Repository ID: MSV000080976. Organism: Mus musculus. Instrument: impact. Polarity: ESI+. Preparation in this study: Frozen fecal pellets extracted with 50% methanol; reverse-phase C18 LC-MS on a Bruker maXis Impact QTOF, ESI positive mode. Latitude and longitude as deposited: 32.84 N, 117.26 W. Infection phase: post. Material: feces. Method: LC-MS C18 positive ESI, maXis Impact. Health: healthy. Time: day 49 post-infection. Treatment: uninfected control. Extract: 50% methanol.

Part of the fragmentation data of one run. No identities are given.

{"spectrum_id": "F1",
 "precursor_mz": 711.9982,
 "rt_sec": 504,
 "peaks": [[99.086,35],[103.045,26],[108.092,21],[115.082,29],[117.096,100],[157.110,33],[157.126,32],[175.138,75],[186.128,25],[205.111,23],[233.178,42],[389.254,28],[419.227,28],[447.296,23],[477.270,23],[535.307,32],[651.397,38],[709.434,33]]}

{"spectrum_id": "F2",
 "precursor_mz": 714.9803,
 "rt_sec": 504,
 "peaks": [[103.045,36],[115.082,35],[117.097,100],[157.108,45],[157.127,35],[175.138,85],[186.130,63],[233.180,51],[313.203,42],[361.185,35],[389.255,59],[419.228,44],[447.296,41],[477.272,36],[535.311,64],[593.355,61],[651.393,57],[709.437,70]]}

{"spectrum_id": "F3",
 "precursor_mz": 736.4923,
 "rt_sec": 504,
 "peaks": [[87.050,21],[99.086,24],[103.044,25],[115.081,25],[117.097,100],[157.108,37],[175.138,79],[186.128,31],[233.177,30],[313.202,22],[371.245,22],[389.255,28],[405.210,22],[447.293,33],[505.329,22],[521.294,38],[637.379,31],[695.416,41]]}

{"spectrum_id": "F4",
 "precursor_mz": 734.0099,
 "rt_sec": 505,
 "peaks": [[87.050,29],[99.086,44],[103.046,20],[115.081,34],[117.096,100],[157.109,35],[175.138,59],[186.130,32],[233.180,29],[306.283,28],[313.204,25],[389.257,34],[405.216,20],[463.248,28],[637.378,34],[695.418,28],[730.496,52],[730.995,44]]}

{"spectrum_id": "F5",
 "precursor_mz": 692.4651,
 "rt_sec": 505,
 "peaks": [[103.044,56],[117.096,93],[157.108,39],[157.128,35],[175.138,100],[186.128,51],[233.180,50],[313.207,32],[331.211,32],[375.205,58],[389.254,58],[433.243,68],[447.299,36],[491.285,50],[505.334,32],[549.325,60],[607.367,49],[665.408,57]]}

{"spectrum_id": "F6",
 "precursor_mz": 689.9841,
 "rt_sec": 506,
 "peaks": [[87.050,36],[99.086,30],[103.044,46],[108.091,29],[115.081,39],[117.096,100],[157.109,47],[157.127,51],[175.138,78],[186.129,31],[233.179,36],[313.204,23],[389.252,35],[433.243,42],[447.294,32],[491.284,32],[607.369,30],[665.409,26]]}

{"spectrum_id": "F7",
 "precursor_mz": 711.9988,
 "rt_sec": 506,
 "peaks": [[87.049,24],[99.087,32],[103.045,27],[108.092,28],[115.081,26],[117.096,76],[157.129,23],[175.138,100],[205.113,22],[233.179,46],[361.190,23],[389.253,39],[419.226,38],[651.389,26],[708.484,39],[708.792,22],[709.127,32],[709.462,45]]}

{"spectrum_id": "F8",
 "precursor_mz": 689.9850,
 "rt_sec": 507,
 "peaks": [[99.085,39],[103.045,54],[108.091,36],[117.097,90],[118.099,27],[157.108,26],[157.127,40],[175.137,100],[186.130,42],[233.179,41],[313.203,27],[375.198,30],[389.251,47],[433.244,36],[447.301,28],[505.340,27],[663.452,28],[665.412,54]]}

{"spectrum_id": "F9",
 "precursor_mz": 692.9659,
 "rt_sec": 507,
 "peaks": [[87.051,27],[103.045,41],[115.081,37],[117.097,100],[133.091,38],[157.129,45],[175.137,64],[186.128,33],[233.180,45],[313.203,24],[375.205,42],[389.244,31],[433.242,45],[447.296,43],[491.286,30],[549.321,31],[607.372,31],[665.423,34]]}

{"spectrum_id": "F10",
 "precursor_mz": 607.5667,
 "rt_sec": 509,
 "peaks": [[95.091,7],[109.106,10],[123.122,8],[135.122,12],[137.137,7],[149.138,13],[163.153,10],[179.184,9],[189.168,14],[191.184,7],[203.184,13],[205.199,13],[217.199,9],[243.214,10],[257.230,12],[285.261,14],[369.355,100],[370.358,30]]}

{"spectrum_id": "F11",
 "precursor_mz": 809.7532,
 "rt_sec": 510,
 "peaks": [[109.106,5],[117.096,7],[149.138,6],[163.153,5],[175.140,5],[179.185,7],[189.168,9],[203.183,10],[205.200,7],[217.199,6],[243.216,7],[257.230,7],[259.244,5],[285.262,10],[369.354,100],[370.358,30],[371.365,5],[387.366,6]]}

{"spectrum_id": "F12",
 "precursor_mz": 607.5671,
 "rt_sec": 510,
 "peaks": [[95.092,10],[109.107,16],[123.122,10],[135.122,17],[149.138,14],[161.138,10],[175.152,11],[189.168,8],[191.183,9],[203.184,16],[205.199,13],[217.200,12],[243.215,10],[257.231,15],[259.246,9],[285.261,15],[369.356,100],[370.358,27]]}

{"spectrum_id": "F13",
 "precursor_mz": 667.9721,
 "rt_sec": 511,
 "peaks": [[108.091,18],[117.059,24],[117.096,100],[157.127,30],[175.139,55],[233.181,27],[313.202,17],[389.223,26],[389.251,36],[447.262,30],[505.300,45],[505.335,24],[563.340,32],[621.385,31],[641.429,33],[664.767,43],[665.101,62],[665.438,49]]}

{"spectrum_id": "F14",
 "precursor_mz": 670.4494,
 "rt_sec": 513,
 "peaks": [[117.060,3],[117.097,6],[157.109,2],[157.134,2],[175.138,5],[186.128,2],[233.181,2],[313.203,3],[331.212,2],[389.218,3],[447.255,3],[447.292,4],[505.301,2],[563.338,4],[563.382,2],[621.386,3],[641.434,3],[670.441,100]]}

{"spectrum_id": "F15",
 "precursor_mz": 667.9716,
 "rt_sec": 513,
 "peaks": [[99.086,28],[108.091,26],[117.061,40],[117.096,74],[157.108,40],[175.138,77],[186.129,23],[233.175,37],[389.257,33],[447.258,34],[505.297,38],[610.075,29],[641.436,27],[664.456,48],[664.772,70],[664.957,44],[665.099,100],[665.437,73]]}

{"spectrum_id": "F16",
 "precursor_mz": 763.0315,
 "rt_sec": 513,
 "peaks": [[87.050,26],[99.087,18],[103.045,23],[115.080,24],[117.097,100],[157.108,20],[157.127,27],[175.137,82],[186.126,16],[233.180,43],[389.256,16],[447.296,28],[463.254,19],[579.338,16],[637.380,17],[695.424,20],[753.465,26],[754.462,21]]}

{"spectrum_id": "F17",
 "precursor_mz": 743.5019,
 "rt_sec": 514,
 "peaks": [[87.050,30],[99.086,39],[108.092,29],[117.096,100],[157.108,35],[157.125,47],[175.138,81],[186.128,36],[233.178,49],[389.255,44],[419.226,47],[447.296,39],[477.270,36],[505.339,30],[535.314,41],[593.352,33],[651.389,35],[709.435,51]]}

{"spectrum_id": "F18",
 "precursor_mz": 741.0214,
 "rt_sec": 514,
 "peaks": [[87.050,23],[99.086,33],[103.045,29],[108.092,32],[115.080,25],[117.097,100],[157.110,27],[157.127,34],[175.138,99],[186.128,32],[205.111,26],[233.179,47],[389.254,32],[447.298,30],[477.269,24],[593.352,23],[651.394,29],[709.431,33]]}

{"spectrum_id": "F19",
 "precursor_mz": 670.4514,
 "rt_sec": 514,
 "peaks": [[99.087,66],[117.095,100],[131.075,48],[157.110,61],[175.138,95],[233.180,51],[313.198,80],[389.216,54],[389.255,74],[447.259,70],[447.291,90],[461.272,47],[505.315,61],[563.338,47],[610.071,49],[610.403,70],[621.386,58],[641.438,44]]}

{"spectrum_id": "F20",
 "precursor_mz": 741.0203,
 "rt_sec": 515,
 "peaks": [[99.087,35],[103.045,35],[108.090,23],[115.081,25],[117.096,100],[157.109,19],[157.127,28],[175.137,77],[186.130,23],[233.179,35],[389.253,28],[447.299,32],[477.268,23],[505.332,21],[535.314,19],[593.347,26],[651.389,22],[709.445,27]]}

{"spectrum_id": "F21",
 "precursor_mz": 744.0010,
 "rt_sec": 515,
 "peaks": [[103.046,60],[117.097,100],[157.109,37],[157.127,36],[175.138,59],[186.128,33],[233.178,31],[313.201,33],[331.213,32],[361.185,30],[389.253,56],[419.228,39],[447.295,57],[505.337,29],[535.313,33],[593.352,32],[651.403,36],[709.436,42]]}

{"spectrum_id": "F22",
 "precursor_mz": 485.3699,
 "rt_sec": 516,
 "peaks": [[482.370,6],[483.347,100],[485.363,32]]}

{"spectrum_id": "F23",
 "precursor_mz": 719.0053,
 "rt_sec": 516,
 "peaks": [[87.051,33],[99.085,38],[103.044,64],[108.091,39],[115.081,31],[117.096,100],[157.128,35],[161.086,33],[175.137,99],[186.129,39],[233.180,78],[389.254,38],[433.246,29],[447.295,50],[491.284,40],[549.327,39],[607.367,52],[665.402,32]]}

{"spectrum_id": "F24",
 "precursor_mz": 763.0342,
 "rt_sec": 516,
 "peaks": [[87.051,21],[108.091,21],[115.080,27],[117.096,100],[133.090,21],[157.126,42],[175.137,70],[186.129,39],[233.178,52],[389.253,23],[447.296,26],[505.338,22],[695.420,26],[753.467,23],[759.010,21],[759.517,99],[760.015,57],[760.518,22]]}

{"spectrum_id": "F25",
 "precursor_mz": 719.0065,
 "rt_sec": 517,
 "peaks": [[99.086,33],[103.044,27],[117.097,100],[157.109,34],[157.126,38],[161.085,23],[175.137,97],[186.127,34],[233.179,48],[313.205,22],[375.198,22],[389.256,36],[433.245,24],[447.298,29],[491.282,23],[549.327,31],[607.371,31],[665.412,29]]}

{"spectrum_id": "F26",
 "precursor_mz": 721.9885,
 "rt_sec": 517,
 "peaks": [[99.086,38],[103.045,37],[115.080,28],[117.097,86],[157.109,26],[157.128,46],[175.137,100],[186.130,29],[233.178,49],[331.213,26],[375.202,33],[389.253,50],[433.240,39],[447.293,52],[491.282,41],[549.322,30],[607.367,43],[665.412,36]]}

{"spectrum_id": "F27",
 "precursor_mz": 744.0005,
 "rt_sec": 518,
 "peaks": [[81.037,23],[99.086,42],[108.091,24],[115.080,23],[117.096,100],[157.108,31],[157.126,42],[175.137,70],[186.129,29],[233.180,25],[331.213,23],[389.254,39],[419.235,23],[447.294,37],[593.352,31],[651.395,30],[709.429,26],[742.479,43]]}

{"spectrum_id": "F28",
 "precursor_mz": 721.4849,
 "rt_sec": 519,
 "peaks": [[99.086,5],[103.044,4],[115.082,3],[117.096,11],[131.075,3],[157.110,3],[157.125,4],[175.137,6],[186.128,4],[233.179,4],[375.203,3],[389.254,3],[433.240,4],[447.292,3],[505.340,3],[607.369,4],[665.407,3],[721.474,100]]}

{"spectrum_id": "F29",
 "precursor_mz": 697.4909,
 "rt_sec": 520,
 "peaks": [[99.086,43],[115.081,30],[117.059,36],[117.096,100],[157.125,28],[175.137,96],[177.118,38],[186.129,37],[233.179,49],[313.204,38],[389.251,46],[447.265,33],[447.295,31],[505.294,27],[505.335,39],[563.340,29],[621.388,34],[679.428,28]]}

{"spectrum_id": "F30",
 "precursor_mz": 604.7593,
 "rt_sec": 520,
 "peaks": [[87.051,37],[115.081,48],[117.097,80],[133.090,47],[157.112,38],[175.138,100],[177.117,33],[313.200,42],[331.215,47],[371.243,31],[389.252,84],[447.297,64],[462.282,39],[491.307,38],[495.276,39],[505.334,88],[553.322,59],[563.378,54]]}

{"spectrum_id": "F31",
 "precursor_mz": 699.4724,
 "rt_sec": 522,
 "peaks": [[117.061,3],[117.096,6],[157.111,3],[157.127,2],[175.138,5],[233.179,3],[331.217,2],[389.222,3],[389.253,3],[447.261,3],[447.294,4],[505.300,3],[563.358,3],[621.381,2],[670.463,3],[670.956,2],[679.418,3],[699.462,100]]}

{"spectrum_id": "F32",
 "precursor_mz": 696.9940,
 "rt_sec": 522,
 "peaks": [[99.087,23],[108.091,19],[117.061,31],[117.096,100],[157.108,36],[157.126,28],[175.137,78],[186.128,35],[233.179,28],[389.219,35],[447.261,24],[447.294,37],[505.296,26],[505.341,22],[563.346,37],[621.385,31],[670.461,28],[679.422,27]]}

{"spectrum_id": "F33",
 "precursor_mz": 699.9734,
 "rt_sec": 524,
 "peaks": [[99.088,28],[117.060,32],[117.097,100],[175.137,64],[233.178,22],[389.221,30],[389.247,46],[447.260,28],[447.298,36],[505.300,39],[505.337,24],[563.350,24],[621.385,43],[622.391,18],[670.453,34],[670.950,19],[679.426,26],[698.454,21]]}

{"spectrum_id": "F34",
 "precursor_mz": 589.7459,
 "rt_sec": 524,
 "peaks": [[89.064,46],[99.086,44],[115.081,39],[117.096,77],[133.092,52],[175.136,95],[177.117,46],[233.179,45],[313.197,42],[331.215,49],[389.252,93],[393.212,58],[447.296,100],[451.255,76],[505.337,82],[527.324,45],[567.334,50],[586.714,44]]}

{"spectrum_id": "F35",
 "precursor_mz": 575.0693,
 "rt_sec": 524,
 "peaks": [[89.065,25],[99.085,35],[115.081,30],[117.096,96],[133.091,65],[157.105,25],[175.137,60],[177.116,41],[233.177,29],[349.188,56],[389.250,100],[407.236,34],[447.292,85],[448.297,32],[465.270,28],[476.297,28],[505.331,52],[523.307,45]]}

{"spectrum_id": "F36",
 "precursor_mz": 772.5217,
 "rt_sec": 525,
 "peaks": [[87.051,26],[99.087,25],[115.082,33],[117.096,100],[157.127,41],[175.139,65],[186.127,36],[233.179,48],[389.255,45],[419.232,30],[447.297,35],[477.265,27],[505.336,26],[535.310,36],[593.349,29],[651.391,30],[709.437,38],[767.474,42]]}

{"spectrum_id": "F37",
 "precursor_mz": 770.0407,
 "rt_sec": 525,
 "peaks": [[87.049,32],[99.086,29],[103.044,29],[115.081,31],[117.096,100],[157.127,61],[175.138,90],[186.129,32],[233.181,37],[389.253,48],[419.227,32],[447.297,43],[477.268,29],[505.334,31],[593.353,37],[651.392,36],[709.432,33],[767.476,31]]}

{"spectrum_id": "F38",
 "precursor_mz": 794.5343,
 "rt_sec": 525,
 "peaks": [[99.088,42],[103.045,36],[115.079,35],[117.096,100],[157.108,63],[175.138,89],[186.129,50],[233.178,54],[331.211,37],[389.252,54],[405.212,35],[447.296,51],[521.301,38],[563.378,34],[579.342,44],[637.375,39],[695.418,63],[753.457,47]]}

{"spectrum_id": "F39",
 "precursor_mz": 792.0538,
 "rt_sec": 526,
 "peaks": [[99.087,30],[103.044,34],[115.080,32],[117.096,100],[157.112,31],[157.125,29],[175.138,74],[186.128,30],[233.179,55],[389.253,27],[447.296,21],[463.253,32],[505.343,25],[521.293,34],[695.422,40],[753.469,38],[788.036,24],[788.538,38]]}

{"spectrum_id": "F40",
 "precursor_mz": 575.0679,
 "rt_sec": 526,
 "peaks": [[87.050,32],[89.066,50],[115.080,37],[117.095,100],[133.090,44],[175.137,32],[221.144,36],[313.207,58],[331.205,40],[349.186,30],[389.248,74],[407.220,40],[447.290,80],[503.319,32],[505.337,64],[506.332,43],[563.373,44],[573.389,40]]}

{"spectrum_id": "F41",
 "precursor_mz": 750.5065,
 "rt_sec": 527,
 "peaks": [[99.086,38],[103.044,36],[117.096,100],[157.109,30],[157.127,38],[175.137,86],[186.129,43],[233.176,29],[389.255,77],[433.240,34],[447.296,49],[491.288,35],[665.406,39],[723.447,35],[747.486,83],[747.820,83],[748.156,42],[748.492,42]]}

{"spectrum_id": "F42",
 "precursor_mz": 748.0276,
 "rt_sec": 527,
 "peaks": [[99.086,41],[103.045,36],[108.091,29],[115.081,21],[117.097,100],[157.126,53],[175.139,77],[177.118,21],[186.127,25],[233.179,49],[375.205,21],[389.253,37],[433.242,34],[447.292,33],[491.286,25],[607.369,35],[665.415,24],[723.455,31]]}

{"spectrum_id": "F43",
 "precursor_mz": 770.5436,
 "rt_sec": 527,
 "peaks": [[99.086,26],[103.044,35],[115.081,61],[117.096,100],[157.111,26],[157.127,43],[175.137,80],[186.128,27],[233.182,54],[389.257,27],[419.226,34],[447.292,39],[477.265,24],[505.336,37],[563.377,23],[593.354,30],[709.430,29],[767.475,22]]}

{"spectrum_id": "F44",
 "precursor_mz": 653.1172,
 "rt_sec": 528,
 "peaks": [[87.050,37],[99.088,29],[108.091,22],[115.081,38],[117.097,100],[133.091,73],[157.112,22],[157.128,25],[175.136,64],[177.120,24],[313.203,25],[389.252,40],[447.292,43],[505.331,25],[563.375,33],[583.332,27],[641.369,23],[651.408,26]]}

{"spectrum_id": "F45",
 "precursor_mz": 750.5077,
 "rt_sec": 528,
 "peaks": [[103.045,45],[117.096,100],[175.137,100],[186.129,48],[233.177,58],[313.201,39],[389.253,64],[433.247,45],[447.297,58],[505.334,39],[549.326,48],[607.369,63],[665.404,63],[723.456,69],[747.490,83],[747.817,86],[748.156,71],[748.495,43]]}

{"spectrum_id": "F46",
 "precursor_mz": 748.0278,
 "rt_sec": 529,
 "peaks": [[99.086,50],[103.045,23],[115.081,27],[117.096,100],[157.111,26],[157.126,33],[175.138,76],[233.179,25],[375.199,24],[389.255,24],[433.241,29],[447.295,29],[491.282,19],[505.338,20],[549.325,27],[607.370,28],[665.407,24],[723.454,29]]}

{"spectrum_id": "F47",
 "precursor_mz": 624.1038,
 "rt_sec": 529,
 "peaks": [[117.096,8],[133.091,5],[175.136,4],[447.297,4],[540.007,7],[622.032,100]]}

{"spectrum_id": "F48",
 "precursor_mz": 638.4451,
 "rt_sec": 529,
 "peaks": [[87.051,25],[99.086,33],[115.081,37],[117.096,100],[133.091,60],[175.137,79],[177.118,46],[233.180,31],[313.202,26],[389.254,77],[447.299,81],[481.262,26],[484.297,39],[505.333,85],[539.302,30],[563.379,34],[597.356,42],[635.413,27]]}

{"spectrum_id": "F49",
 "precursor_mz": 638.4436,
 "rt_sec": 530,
 "peaks": [[87.050,27],[89.066,24],[117.097,100],[133.090,45],[175.137,77],[177.117,44],[233.178,31],[313.202,31],[389.254,74],[397.234,26],[426.252,24],[447.294,72],[484.296,31],[505.330,49],[563.379,25],[597.346,33],[621.422,26],[635.075,25]]}

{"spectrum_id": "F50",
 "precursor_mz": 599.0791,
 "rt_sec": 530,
 "peaks": [[99.087,30],[103.047,28],[117.097,71],[175.137,73],[313.201,39],[331.219,25],[363.164,40],[389.253,27],[421.210,36],[425.246,25],[447.294,60],[505.335,31],[563.381,32],[595.330,31],[596.061,79],[596.395,100],[596.729,62],[597.067,25]]}

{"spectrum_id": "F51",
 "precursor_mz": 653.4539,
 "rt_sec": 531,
 "peaks": [[87.050,70],[99.086,41],[115.081,41],[117.095,70],[157.126,54],[175.137,100],[233.181,33],[389.253,39],[447.294,34],[505.341,39],[506.309,31],[525.287,29],[563.375,33],[622.394,35],[649.752,42],[650.080,38],[650.419,31],[651.409,37]]}

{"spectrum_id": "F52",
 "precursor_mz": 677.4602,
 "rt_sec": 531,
 "peaks": [[87.050,26],[99.084,27],[103.044,30],[115.081,38],[117.095,60],[133.089,40],[157.126,25],[175.138,57],[389.250,33],[403.235,24],[447.294,26],[461.279,47],[505.339,29],[641.438,100],[641.938,72],[642.439,33],[674.441,30],[675.422,26]]}

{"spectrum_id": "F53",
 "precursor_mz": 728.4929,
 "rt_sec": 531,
 "peaks": [[117.060,27],[117.096,100],[157.109,38],[157.125,29],[175.138,84],[186.128,36],[233.178,36],[331.212,28],[389.219,37],[389.259,49],[447.257,46],[447.295,65],[505.300,48],[505.330,35],[563.343,57],[621.382,36],[679.430,45],[699.481,29]]}

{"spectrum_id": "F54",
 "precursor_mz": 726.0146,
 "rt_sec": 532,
 "peaks": [[115.081,25],[117.061,34],[117.096,100],[157.112,35],[157.125,41],[175.138,75],[186.114,23],[233.178,37],[313.203,25],[331.214,25],[389.221,32],[389.250,38],[447.260,40],[447.293,40],[505.298,25],[505.338,37],[563.348,29],[679.427,38]]}

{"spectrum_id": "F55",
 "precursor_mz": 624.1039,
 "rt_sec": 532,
 "peaks": [[117.096,10],[133.090,5],[175.137,8],[389.254,6],[447.294,8],[505.333,6],[540.006,10],[558.016,4],[563.377,5],[611.362,4],[621.421,4],[622.030,100]]}

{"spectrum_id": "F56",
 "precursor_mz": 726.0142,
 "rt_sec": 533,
 "peaks": [[99.085,28],[117.060,35],[117.096,100],[157.127,23],[175.137,63],[186.130,24],[233.178,42],[313.199,28],[331.214,20],[389.216,27],[389.253,31],[447.255,32],[447.295,30],[505.308,24],[505.334,25],[563.340,30],[621.387,32],[679.425,34]]}

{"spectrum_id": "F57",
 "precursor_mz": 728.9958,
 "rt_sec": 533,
 "peaks": [[115.081,29],[117.060,37],[117.096,100],[133.090,28],[157.108,45],[157.127,56],[175.137,93],[186.128,54],[233.179,51],[389.217,49],[389.252,85],[447.291,67],[505.332,59],[563.372,58],[564.381,27],[621.383,42],[679.429,44],[727.477,31]]}

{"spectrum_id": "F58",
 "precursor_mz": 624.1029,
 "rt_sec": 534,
 "peaks": [[117.097,8],[175.137,4],[389.255,4],[540.007,9],[611.362,4],[620.736,6],[622.031,100]]}

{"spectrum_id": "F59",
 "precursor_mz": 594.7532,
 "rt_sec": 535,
 "peaks": [[99.086,33],[115.080,39],[117.096,91],[157.127,37],[175.137,55],[177.119,33],[233.179,53],[331.213,47],[349.185,44],[371.243,36],[389.255,65],[407.226,48],[447.294,100],[505.334,72],[523.313,36],[563.374,34],[581.355,38],[592.134,34]]}

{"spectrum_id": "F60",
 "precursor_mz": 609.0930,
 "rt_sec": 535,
 "peaks": [[115.081,52],[117.097,78],[133.091,76],[157.127,39],[175.137,64],[331.209,60],[371.238,40],[389.252,85],[393.213,52],[447.289,75],[451.247,40],[469.294,49],[505.344,65],[509.297,42],[563.386,46],[605.730,99],[606.063,100],[606.392,45]]}
